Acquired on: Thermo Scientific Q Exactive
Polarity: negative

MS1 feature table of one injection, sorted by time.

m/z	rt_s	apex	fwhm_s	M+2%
236.173	142	1.5e5	5	-
559.473	142	1.5e5	3	-
301.237	142	4.3e5	4	-
256.102	142	2.6e5	5	-
137.036	142	1.8e5	2	-
301.627	142	1.6e5	5	-
136.892	142	1.6e5	12	-
254.623	142	1.5e5	4	-
339.927	142	1.4e5	12	-
487.342	142	1.2e5	4	-
142.957	142	2.1e5	4	-
275.201	142	2.0e5	5	-
165.020	142	1.8e5	16	-
170.009	142	1.6e5	5	-
279.008	142	1.5e5	5	-
204.981	142	1.5e5	2	-
141.021	142	1.5e5	13	-
352.224	142	1.3e5	4	-
161.108	142	9.3e5	79	-
303.606	142	9.2e5	7	-
239.201	142	3.3e5	5	-
199.592	142	2.6e5	6	-
199.097	142	1.6e5	5	-
451.151	142	1.6e5	5	-
138.056	142	1.3e5	4	-
101.981	142	1.3e5	11	-
280.137	143	8.3e5	5	-
313.239	143	2.1e5	6	-
82.041	143	2.0e5	8	-
293.611	143	2.0e5	6	-
187.097	143	1.8e5	5	-
271.228	143	1.7e5	3	-
126.020	143	1.4e5	7	-
309.171	143	1.4e5	3	-
195.953	143	1.3e5	7	-
111.947	143	1.2e5	10	-
289.616	143	8.3e5	6	-
79.957	143	2.8e5	11	-
249.150	143	2.3e5	6	-
124.984	143	1.8e5	13	-
